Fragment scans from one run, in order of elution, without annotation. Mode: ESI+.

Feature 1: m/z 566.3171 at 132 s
- 86.097,8
- 147.044,5
- 352.185,6
- 420.210,5
- 465.268,20
- 466.271,6
- 478.266,7
- 522.290,31
- 523.292,11
- 566.317,100

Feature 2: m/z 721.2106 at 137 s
- 109.029,12
- 127.039,6
- 162.055,100
- 163.059,13
- 190.050,39
- 191.053,6
- 208.060,28
- 270.076,6
- 316.082,8
- 334.092,10

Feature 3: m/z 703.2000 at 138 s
- 109.029,9
- 127.039,5
- 162.055,100
- 163.059,10
- 190.050,37
- 191.053,4
- 208.061,21
- 270.076,6
- 316.082,7
- 334.092,6

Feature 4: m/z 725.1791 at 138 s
- 109.030,8
- 147.045,4
- 161.062,4
- 162.057,33
- 177.056,4
- 190.053,14
- 208.060,12
- 374.091,7
- 581.146,4
- 725.180,100

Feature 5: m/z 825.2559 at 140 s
- 109.030,14
- 127.040,13
- 146.062,36
- 162.057,100
- 174.055,14
- 175.040,14
- 190.050,37
- 192.065,16
- 207.069,44
- 208.064,28

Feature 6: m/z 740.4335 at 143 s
- 140.068,5
- 162.055,6
- 324.195,4
- 349.221,9
- 354.201,10
- 460.289,3
- 579.364,4
- 696.402,8
- 697.407,4
- 740.432,100

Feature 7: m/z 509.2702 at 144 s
- 86.097,3
- 147.044,3
- 221.101,2
- 237.096,14
- 265.091,12
- 267.168,2
- 336.164,9
- 364.185,9
- 365.190,2
- 509.269,100

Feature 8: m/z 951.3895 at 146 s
- 119.051,8
- 147.044,100
- 148.049,9
- 162.055,47
- 190.050,15
- 204.102,57
- 292.201,19
- 438.240,14
- 789.334,14
- 951.391,15

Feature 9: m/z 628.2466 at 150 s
- 109.028,10
- 146.060,73
- 147.044,17
- 162.055,41
- 174.055,22
- 177.055,17
- 206.081,41
- 234.076,80
- 235.080,11
- 628.249,100

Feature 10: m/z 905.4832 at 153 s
- 147.044,59
- 177.055,45
- 204.102,86
- 234.113,35
- 292.201,74
- 322.212,28
- 438.239,99
- 439.242,30
- 468.249,100
- 469.252,30

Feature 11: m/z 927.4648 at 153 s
- 460.221,100
- 461.224,28
- 490.231,89
- 491.234,28

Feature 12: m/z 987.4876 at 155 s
- 162.055,9
- 490.231,100
- 491.234,32
- 520.242,91
- 521.245,31
- 522.247,4

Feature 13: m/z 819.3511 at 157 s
- 145.029,16
- 147.044,72
- 162.055,100
- 177.055,86
- 190.050,27
- 204.102,30
- 234.113,64
- 322.218,17
- 468.249,27
- 819.349,38

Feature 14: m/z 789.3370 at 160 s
- 146.060,61
- 147.044,100
- 162.055,48
- 163.039,39
- 174.055,24
- 177.055,14
- 204.102,81
- 292.201,23
- 643.312,13
- 789.348,47

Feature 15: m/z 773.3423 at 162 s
- 119.049,7
- 146.060,23
- 147.044,100
- 148.047,9
- 174.055,8
- 203.118,6
- 204.102,40
- 292.202,11
- 438.239,9
- 773.340,27

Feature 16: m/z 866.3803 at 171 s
- 145.029,30
- 146.060,20
- 162.055,93
- 175.039,17
- 177.055,100
- 190.050,35
- 207.065,48
- 208.065,16
- 234.112,57
- 866.375,19

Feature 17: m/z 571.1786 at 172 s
- 145.029,4
- 146.060,9
- 147.044,5
- 162.055,16
- 177.055,12
- 190.050,5
- 232.071,21
- 233.077,6
- 361.090,10
- 571.179,100

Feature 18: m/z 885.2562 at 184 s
- 109.030,18
- 127.041,12
- 146.062,78
- 162.058,100
- 174.058,21
- 177.058,28
- 190.053,39
- 207.069,20
- 208.065,18
- 330.152,26

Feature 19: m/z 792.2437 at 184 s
- 109.030,17
- 145.029,16
- 146.060,49
- 162.055,100
- 174.055,17
- 177.055,84
- 190.050,29
- 207.069,32
- 265.155,27
- 792.247,19

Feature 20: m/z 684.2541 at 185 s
- 103.054,12
- 109.029,5
- 131.049,100
- 132.053,9
- 162.055,22
- 163.075,43
- 164.079,5
- 177.055,5
- 190.053,7
- 207.066,4

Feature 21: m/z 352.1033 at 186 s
- 127.039,5
- 162.055,100
- 163.059,10
- 177.055,7
- 190.050,21
- 208.060,10
- 230.140,7

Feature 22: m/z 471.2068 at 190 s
- 119.049,9
- 145.028,17
- 147.044,16
- 175.039,44
- 177.055,74
- 207.065,100
- 208.069,10
- 265.155,29
- 295.165,17
- 298.152,13

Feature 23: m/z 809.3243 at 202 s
- 145.029,23
- 146.060,17
- 162.055,33
- 175.039,24
- 177.055,100
- 178.058,11
- 190.050,13
- 207.065,69
- 265.155,38
- 441.203,16

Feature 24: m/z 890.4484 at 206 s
- 145.028,27
- 146.060,38
- 162.055,48
- 177.055,100
- 207.065,23
- 213.127,56
- 234.112,48
- 322.213,26
- 498.260,25
- 872.431,23

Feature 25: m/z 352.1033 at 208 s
- 127.040,5
- 162.055,100
- 163.059,14
- 190.050,20
- 208.064,10
- 230.144,13

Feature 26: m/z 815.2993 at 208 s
- 146.060,20
- 162.055,37
- 174.055,8
- 175.039,12
- 177.055,17
- 190.050,12
- 207.065,23
- 477.200,82
- 478.203,27
- 815.300,100

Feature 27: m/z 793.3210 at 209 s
- 145.028,20
- 146.060,8
- 162.055,7
- 177.055,100
- 178.058,10
- 279.170,31
- 280.173,6
- 455.217,12
- 456.220,4

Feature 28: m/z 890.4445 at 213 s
- 145.029,23
- 146.060,18
- 162.055,30
- 177.055,100
- 213.128,47
- 234.113,54
- 322.212,19
- 498.259,20
- 872.430,21
- 873.439,18

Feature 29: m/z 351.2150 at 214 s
- 162.055,100
- 163.061,6
- 190.050,20
- 208.060,12
- 230.144,8
- 351.214,100

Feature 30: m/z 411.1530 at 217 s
- 81.070,3
- 84.082,3
- 86.097,3
- 231.141,5
- 241.096,3
- 324.333,3
- 337.209,4
- 371.219,4
- 407.982,3
- 411.152,100

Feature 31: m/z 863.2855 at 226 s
- 119.049,7
- 130.065,33
- 146.062,5
- 147.046,12
- 162.055,10
- 172.076,10
- 175.039,39
- 177.055,6
- 207.065,100
- 208.069,11

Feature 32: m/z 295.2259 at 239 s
- 84.960,17
- 111.082,10
- 158.928,11
- 176.938,19
- 204.933,29
- 214.921,10
- 222.945,15
- 232.928,100
- 250.938,71
- 277.220,17

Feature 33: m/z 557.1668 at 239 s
- 86.097,4
- 117.055,13
- 140.068,36
- 145.029,26
- 169.050,14
- 177.055,100
- 178.058,14

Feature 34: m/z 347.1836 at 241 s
- 79.055,2
- 80.949,6
- 81.071,2
- 93.071,4
- 107.086,2
- 173.119,4
- 211.135,3
- 275.204,4
- 293.214,3
- 347.183,100

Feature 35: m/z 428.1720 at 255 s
- 107.050,55
- 121.066,31
- 129.071,28
- 131.049,100
- 151.078,26
- 171.083,31
- 201.091,44
- 265.122,20
- 383.210,74
- 401.222,48

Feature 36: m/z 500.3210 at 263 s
- 81.070,4
- 140.069,5
- 380.277,100
- 381.288,19
- 500.319,49

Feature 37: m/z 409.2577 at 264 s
- 80.949,2
- 86.097,2
- 90.977,2
- 145.051,2
- 224.823,2
- 269.139,5
- 319.200,2
- 322.315,2
- 337.210,1
- 409.255,100

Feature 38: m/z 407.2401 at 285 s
- 81.071,2
- 84.045,1
- 93.071,1
- 95.086,1
- 102.092,3
- 148.062,3
- 169.028,2
- 320.299,3
- 349.152,2
- 407.240,100

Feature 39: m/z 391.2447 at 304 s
- 84.045,1
- 95.086,1
- 125.096,1
- 132.066,1
- 149.023,17
- 150.027,2
- 167.034,2
- 277.221,1
- 391.246,100

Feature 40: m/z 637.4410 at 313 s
- 138.055,6
- 323.195,10
- 341.167,4
- 341.207,100
- 342.210,21

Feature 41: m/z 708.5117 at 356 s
- 134.982,26
- 383.141,25
- 439.203,49
- 495.266,100
- 496.269,42
- 551.328,45
- 552.332,24
- 607.391,41
- 608.394,23
- 663.454,27

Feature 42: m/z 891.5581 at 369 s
- 423.219,64
- 424.222,26
- 539.241,100
- 569.265,21
- 570.263,26
- 571.255,65
- 572.259,23
- 612.259,60
- 613.264,80
- 614.266,24

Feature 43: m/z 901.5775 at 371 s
- 515.245,18
- 531.239,55
- 532.242,23
- 559.234,25
- 563.266,45
- 564.269,21
- 591.260,100
- 592.263,42
- 623.286,33
- 624.291,14

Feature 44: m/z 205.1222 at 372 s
- 116.054,39
- 122.072,10
- 124.088,11
- 147.082,15
- 149.098,10
- 165.116,25
- 166.050,49
- 187.114,10
- 190.100,22
- 205.125,100

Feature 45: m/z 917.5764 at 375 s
- 465.228,35
- 503.244,90
- 504.246,38
- 565.244,95
- 566.247,34
- 579.260,90
- 580.265,45
- 639.281,100
- 640.284,38
- 917.574,43

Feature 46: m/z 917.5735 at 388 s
- 503.244,100
- 504.248,32
- 552.275,41
- 565.244,89
- 579.259,83
- 580.264,35
- 607.256,62
- 639.281,82
- 640.285,44
- 885.551,48

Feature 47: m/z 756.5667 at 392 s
- 81.071,25
- 95.087,21
- 109.103,13
- 156.966,17
- 169.029,15
- 184.077,100
- 475.220,12
- 599.503,53
- 600.507,33
- 601.514,17

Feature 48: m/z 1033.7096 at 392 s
- 81.071,14
- 95.086,16
- 109.103,12
- 134.982,100
- 347.219,35
- 575.502,22
- 597.485,91
- 598.488,34
- 709.478,71
- 710.481,35

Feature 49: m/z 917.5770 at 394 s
- 470.368,40
- 503.244,100
- 552.272,44
- 565.244,79
- 579.261,81
- 580.264,43
- 607.254,55
- 639.281,81
- 885.551,46
- 886.556,39

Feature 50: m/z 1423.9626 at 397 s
- 299.061,6
- 313.180,15
- 539.241,100
- 540.245,34
- 553.390,14
- 599.504,8
- 600.507,7
- 615.258,5
- 893.553,20
- 894.556,12

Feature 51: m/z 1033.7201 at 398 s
- 81.071,14
- 83.086,6
- 95.086,20
- 134.982,100
- 347.219,36
- 575.514,20
- 597.486,80
- 598.488,42
- 709.479,65
- 710.478,29

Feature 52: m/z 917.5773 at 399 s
- 503.244,100
- 504.248,35
- 521.255,37
- 565.246,56
- 579.260,72
- 580.263,39
- 607.255,51
- 639.281,71
- 885.552,50
- 886.557,40

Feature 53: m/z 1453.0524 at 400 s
- 539.241,100
- 540.245,30
- 615.257,5
- 893.555,15
- 894.559,8

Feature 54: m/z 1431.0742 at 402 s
- 459.227,7
- 533.255,100
- 534.258,24
- 539.251,17
- 559.532,13
- 592.281,21
- 593.274,90
- 594.279,31
- 871.573,42
- 872.575,38

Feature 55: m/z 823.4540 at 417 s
- 102.068,7
- 156.964,26
- 325.211,22
- 326.219,7
- 453.237,16
- 475.219,22
- 476.232,8
- 755.460,100
- 756.460,50
- 757.471,16

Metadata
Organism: Zea mays with Bacillus subtilis
Mass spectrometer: Q-Exactive
Study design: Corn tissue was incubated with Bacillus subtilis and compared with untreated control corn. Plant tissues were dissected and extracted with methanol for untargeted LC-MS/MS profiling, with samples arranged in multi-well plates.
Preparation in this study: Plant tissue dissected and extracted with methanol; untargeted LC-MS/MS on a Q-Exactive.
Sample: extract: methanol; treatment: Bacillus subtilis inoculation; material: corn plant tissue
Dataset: Corn-Bacillus Interaction V
Repository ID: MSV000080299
